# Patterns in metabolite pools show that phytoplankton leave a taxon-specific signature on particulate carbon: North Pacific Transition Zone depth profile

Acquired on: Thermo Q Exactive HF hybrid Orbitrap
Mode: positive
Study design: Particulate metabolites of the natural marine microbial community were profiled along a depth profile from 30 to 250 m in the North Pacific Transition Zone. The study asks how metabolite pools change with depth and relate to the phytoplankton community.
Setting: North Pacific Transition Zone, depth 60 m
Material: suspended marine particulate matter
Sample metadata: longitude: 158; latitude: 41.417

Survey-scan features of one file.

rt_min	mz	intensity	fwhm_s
14.51	252.022	5.4e4	5
14.51	570.834	5.4e4	6
14.51	294.938	5.4e4	6
14.51	644.458	4.3e4	5
14.51	192.138	4.3e4	6
14.51	562.020	3.4e4	4
14.52	650.501	2.5e5	20
14.52	814.901	2.2e5	22
14.52	651.499	2.1e5	14
14.52	690.971	2.0e5	11
14.52	535.895	1.9e5	34
14.52	609.863	1.9e5	41
14.52	596.996	1.8e5	26
14.52	370.939	1.4e5	34
14.52	369.955	1.3e5	34
14.52	875.445	1.3e5	17
14.52	874.446	1.3e5	21
14.52	823.491	1.2e5	13
14.52	816.949	1.1e5	21
14.52	95.546	1.1e5	8
14.52	115.059	1.1e5	25
14.52	252.964	1.1e5	40
14.52	824.490	1.0e5	12
14.52	678.887	9.9e4	25
14.52	826.885	9.7e4	22
14.52	826.985	9.4e4	21
14.52	450.896	7.0e4	34
14.52	874.945	6.3e4	11
14.52	347.984	5.6e4	27
14.52	680.885	5.5e4	18
14.52	487.895	3.4e4	12
14.52	593.503	3.3e4	8
14.54	130.159	2.8e5	8
14.54	577.973	2.2e5	21
14.54	462.978	1.3e5	16
14.54	817.948	1.2e5	13
14.54	765.994	1.1e5	11
14.54	482.001	9.6e4	24
14.54	536.504	9.3e4	9
14.54	295.988	9.3e4	34
14.54	683.830	8.9e4	26
14.54	321.984	8.4e4	35
14.54	759.452	7.8e4	15
14.54	701.955	7.4e4	18
14.54	708.497	7.3e4	6
14.54	587.860	7.2e4	8
14.54	227.506	6.6e4	14
14.54	816.851	5.8e4	30
14.54	665.839	5.4e4	37
14.54	645.457	5.2e4	11
14.54	651.000	5.1e4	9
14.54	235.938	5.0e4	43
14.54	381.971	4.8e4	8
14.54	366.010	4.1e4	4
14.54	132.633	3.8e4	5
14.54	74.033	3.6e4	9
14.54	74.531	3.3e4	9
14.55	711.891	2.3e5	30
14.55	700.857	2.1e5	39
14.55	116.001	2.0e5	36
14.55	111.039	7.6e4	36
14.55	702.953	7.3e4	18
14.55	881.986	6.6e4	10
14.55	405.988	5.4e4	58
14.55	581.865	4.0e4	13
14.56	231.994	7.4e4	8
14.56	409.931	4.9e4	28
14.56	716.835	3.9e4	14
14.58	448.899	2.3e5	37
14.58	535.506	1.5e5	18
14.58	295.976	1.3e5	37
14.58	767.491	1.2e5	13
14.58	458.883	6.7e4	36
14.58	692.968	6.0e4	14
14.58	147.977	5.7e4	67
14.58	134.034	4.9e4	5
14.58	701.905	4.7e4	24
14.58	515.890	4.6e4	7
14.58	828.881	3.9e4	8
14.58	816.898	3.4e4	9
14.59	364.013	2.7e5	29
14.59	461.928	2.5e5	53
14.59	513.893	1.7e5	46
14.59	116.118	1.2e5	28
14.59	611.860	1.1e5	34
14.59	760.451	8.9e4	16
14.59	280.958	8.1e4	48
14.59	510.846	4.6e4	45
14.59	122.060	4.2e4	6
14.61	711.991	2.1e5	21
14.61	815.851	1.3e5	34
14.61	247.025	1.2e5	61
14.61	713.888	8.1e4	14
14.61	563.893	8.0e4	24
14.61	367.006	6.5e4	16
14.61	576.976	6.2e4	19
14.61	627.889	5.5e4	31
14.61	252.013	5.3e4	21
14.61	249.027	5.1e4	21
14.61	512.878	4.1e4	13
14.61	883.483	3.8e4	12
14.62	598.893	1.0e5	27
14.62	724.856	5.5e4	27
14.62	817.449	4.5e4	14
14.62	667.837	4.5e4	15
14.62	711.469	3.3e4	5
14.64	421.902	2.1e5	54
14.64	115.060	1.1e5	10
14.64	279.961	8.8e4	48
14.64	568.836	7.6e4	24
14.64	232.999	7.6e4	28
14.64	602.889	6.5e4	38
14.64	800.821	4.7e4	12
14.64	709.496	4.7e4	10
14.64	150.103	4.1e4	8
14.64	235.950	3.3e4	8
14.65	498.863	7.2e4	32
14.65	374.932	7.1e4	26
14.67	628.886	8.5e4	34
14.67	712.952	6.8e4	34
14.67	514.894	4.7e4	44
14.67	875.944	4.2e4	10
14.67	168.077	3.7e4	5
14.67	195.121	3.6e4	13
14.68	395.950	2.4e5	39
14.68	296.972	2.0e5	42
14.68	626.889	1.5e5	34
14.68	585.861	1.1e5	43
14.68	82.538	8.0e4	19
14.68	817.848	7.9e4	30
14.68	249.185	5.1e4	23
14.68	354.924	4.2e4	34
14.68	538.893	4.0e4	9
14.68	253.949	3.5e4	10
14.68	60.056	3.4e4	9
14.70	320.988	1.1e5	45
14.70	369.943	8.2e4	34
14.70	456.885	8.1e4	44
14.71	444.867	1.2e5	47
14.71	483.899	1.0e5	23
14.71	368.958	7.4e4	21
14.71	685.827	5.4e4	22
14.71	134.034	4.4e4	13
14.71	128.071	4.1e4	10
14.71	167.107	3.2e4	21
14.73	177.054	7.4e4	52
14.73	136.021	6.6e4	37
14.73	379.875	3.9e4	8
14.73	163.968	3.5e4	5
14.74	190.957	1.7e5	60
14.74	368.905	6.2e4	40
14.74	487.895	3.7e4	6
14.74	154.097	3.5e4	17
14.74	223.023	3.2e4	6
14.76	241.003	8.9e4	26
14.76	482.966	7.7e4	35
14.76	369.051	6.8e4	18
14.76	322.847	5.3e4	42
14.76	187.127	4.2e4	27
14.76	310.952	4.0e4	22
14.76	252.022	3.2e4	8
14.76	105.043	3.2e4	13
14.77	73.532	1.7e5	173
14.77	102.034	1.1e5	61
14.77	551.873	6.1e4	36
14.77	126.077	4.2e4	14
14.77	581.865	3.5e4	11
14.77	472.879	3.2e4	16
14.79	495.869	2.5e5	43
14.79	223.977	1.6e5	87
14.79	442.869	1.5e5	43
14.79	220.024	9.8e4	57
14.79	227.508	5.5e4	13
14.79	684.832	4.8e4	16
14.79	515.890	4.4e4	6
14.79	96.064	4.1e4	11
14.79	148.060	3.7e4	45
14.80	137.983	2.1e5	52
14.80	497.866	8.5e4	25
14.80	186.160	8.1e4	44
14.80	356.279	5.4e4	52
14.80	700.906	4.7e4	28
14.80	150.103	4.2e4	5
14.80	703.854	3.4e4	8
14.82	105.954	1.1e5	145
14.82	167.154	3.4e4	13
14.82	140.067	3.4e4	11
14.82	161.096	3.2e4	12
14.83	597.959	1.0e5	37
14.83	94.544	8.6e4	30
14.83	424.895	7.1e4	13
14.83	279.019	5.7e4	32
14.83	96.056	3.3e4	6
14.85	179.010	5.5e4	42
14.85	565.890	3.7e4	15
14.85	130.098	3.1e4	18
14.86	188.958	1.7e5	58
14.86	236.985	7.3e4	53
14.86	128.071	3.7e4	50
14.86	313.143	3.4e4	10
14.88	625.840	5.4e4	26
14.89	74.531	3.4e4	7
14.91	515.890	4.4e4	13
14.91	667.836	4.1e4	8
14.91	74.033	3.3e4	6
14.91	137.071	3.2e4	20
14.91	339.921	3.2e4	4
14.91	464.926	3.1e4	5
14.92	404.987	1.4e5	59
14.92	84.058	7.9e4	30
14.92	292.048	4.0e4	39
14.94	470.882	1.2e5	47
14.94	437.928	3.8e4	23
14.94	227.504	3.6e4	7
14.94	170.117	3.3e4	13
14.95	223.005	1.9e5	61
14.95	379.938	4.3e4	36
14.95	187.999	3.5e4	12
14.97	246.028	1.9e5	59
14.97	165.064	9.4e4	33
14.97	115.060	5.2e4	10
14.98	161.970	1.9e5	59
14.98	367.971	9.5e4	38
14.98	115.123	4.2e4	69
14.98	138.103	4.0e4	92
14.98	655.832	3.5e4	15
14.98	136.062	3.4e4	14
15.00	422.898	2.5e5	55
15.00	252.977	2.0e5	47
15.00	222.008	1.5e5	58
15.00	396.914	9.9e4	44
15.00	167.061	3.6e4	5
15.00	165.102	3.4e4	11
15.00	108.081	3.3e4	14
15.00	166.086	3.2e4	9
15.01	168.113	3.9e4	183
15.01	179.981	3.9e4	40
15.01	274.274	3.6e4	9
15.04	228.123	5.0e4	33
15.04	155.081	3.5e4	14
15.06	189.114	3.5e4	5
15.07	262.034	6.3e4	48
15.10	365.958	7.6e4	38
15.10	90.055	3.5e4	10
15.12	218.975	2.6e5	67
15.12	322.946	9.6e4	34
15.12	115.060	8.4e4	3
15.12	312.910	6.9e4	63
15.12	99.092	3.3e4	13
15.13	264.013	9.2e4	44
15.13	397.912	5.5e4	44
15.13	126.077	4.2e4	17
15.13	551.872	3.8e4	5
15.13	156.102	3.3e4	6
15.15	251.985	6.4e4	50
15.15	266.006	3.4e4	16
15.16	119.083	3.5e4	6
15.18	142.086	6.4e4	30
15.18	263.054	4.3e4	51
15.18	322.935	4.0e4	52
15.18	135.102	3.7e4	29
15.18	398.911	3.2e4	15
15.19	325.030	8.4e4	57
15.19	340.944	6.2e4	40
15.19	406.984	4.6e4	35
15.19	326.925	4.4e4	45
15.19	277.199	3.7e4	6
15.19	153.091	3.4e4	5
15.19	181.108	3.1e4	60
15.21	251.991	1.6e5	74
15.21	194.887	5.9e4	19
15.21	163.968	4.4e4	14
15.21	258.955	4.3e4	40
15.21	278.968	3.7e4	8
15.21	211.096	3.2e4	10
15.22	263.029	5.0e4	62
15.22	95.086	4.4e4	433
15.22	227.504	4.2e4	39
15.22	126.077	3.6e4	7
15.22	115.050	3.5e4	37
15.24	364.961	6.8e4	31
15.24	266.977	3.9e4	17
15.25	477.906	7.3e4	43
15.27	187.144	5.8e4	86
15.27	190.108	4.1e4	15
15.27	142.098	3.5e4	12
15.28	328.995	5.0e4	35
15.28	400.912	4.3e4	24
15.28	206.991	3.6e4	28
15.28	122.060	3.3e4	17
15.30	260.988	6.6e4	37
15.30	381.971	6.1e4	42
15.30	399.911	4.3e4	28
15.30	322.847	4.1e4	48
15.31	283.282	6.6e4	88
15.31	115.060	6.1e4	10
15.31	210.087	3.8e4	135
15.31	105.043	3.4e4	19
15.33	363.960	1.8e5	57
15.33	339.345	9.2e4	66
15.33	244.975	5.5e4	30
15.33	168.077	5.0e4	30
15.33	243.978	4.5e4	18
15.33	311.020	3.5e4	8
15.33	256.263	3.4e4	34
15.34	111.056	2.5e5	46
15.34	327.993	1.2e5	76
15.34	247.019	4.6e4	27
15.34	130.050	3.7e4	54
15.34	96.056	3.7e4	112
15.34	281.920	3.4e4	16
15.34	189.113	3.2e4	14
15.36	224.979	1.8e5	94
15.36	242.977	1.3e5	105
15.36	126.077	4.4e4	6
15.36	139.050	3.9e4	46
15.36	155.107	3.4e4	19
15.37	299.981	1.0e5	68
15.37	223.023	5.8e4	50
15.37	147.076	5.2e4	44
15.37	195.088	5.1e4	90
15.37	373.058	4.6e4	58
15.37	266.006	3.8e4	16
15.39	327.027	3.2e4	22
15.45	354.940	9.6e4	72
15.45	227.507	3.6e4	16
15.45	211.096	3.3e4	8
15.45	208.074	3.3e4	6
15.47	383.218	1.4e5	53
15.47	286.967	4.7e4	57
15.47	74.072	4.3e4	149
15.47	329.991	4.1e4	52
15.47	85.077	3.7e4	23
15.48	189.160	2.6e5	18
15.48	131.118	9.8e4	49
15.48	167.050	3.9e4	10
15.50	312.040	2.4e5	42
15.50	143.004	9.7e4	107
15.50	170.118	4.3e4	134
15.51	356.938	6.5e4	67
15.51	364.945	4.0e4	18
15.53	278.211	5.0e4	79
15.53	142.048	3.2e4	14
15.53	187.127	3.1e4	20
15.54	304.977	7.7e4	75
15.56	257.150	5.7e4	64
15.56	270.279	4.3e4	176
15.57	106.087	1.2e5	365
15.57	181.052	4.9e4	36
15.57	126.077	4.2e4	82
15.59	111.056	2.6e5	28
15.59	400.244	1.3e5	242
15.59	115.059	9.0e4	13
15.59	180.054	4.7e4	14
15.59	98.060	3.7e4	202
15.59	287.002	3.2e4	6
15.60	161.014	4.4e4	107
15.60	142.098	3.1e4	31
15.62	101.071	2.4e5	110
15.62	141.006	2.2e5	121
15.62	189.113	3.6e4	46
15.62	138.091	3.6e4	40
15.63	150.103	4.3e4	48
15.63	135.066	3.8e4	171
15.63	90.055	3.8e4	55
15.66	163.526	4.1e4	55
15.66	133.097	3.6e4	17
15.66	164.611	3.6e4	51
15.66	123.393	3.2e4	31
15.66	122.689	3.2e4	25
15.69	188.128	3.2e4	12
15.71	143.067	5.6e4	275
15.72	183.034	1.6e5	84
15.72	183.098	1.3e5	403
15.72	184.057	3.6e4	45
15.72	403.940	3.4e4	8
15.72	288.290	3.3e4	21
15.74	276.196	1.9e5	442
15.74	165.008	5.0e4	79
15.74	111.039	3.4e4	29
15.75	159.017	8.9e4	112
15.75	343.991	3.4e4	10
15.77	365.207	4.9e4	74
15.77	161.096	3.4e4	41
15.77	227.506	3.4e4	16
15.77	156.984	3.2e4	22
15.86	142.048	3.8e4	20
15.86	202.040	3.2e4	19
15.86	243.978	3.1e4	20
15.87	195.025	1.0e5	19
15.87	130.123	3.2e4	27
15.90	236.052	6.8e4	9
15.90	139.028	3.4e4	8
15.90	76.076	3.3e4	70
15.90	279.019	3.3e4	6
15.92	163.075	5.8e4	182
15.94	403.940	3.5e4	55
15.95	163.133	6.5e4	35
15.95	266.006	3.5e4	32
15.98	115.060	5.2e4	17
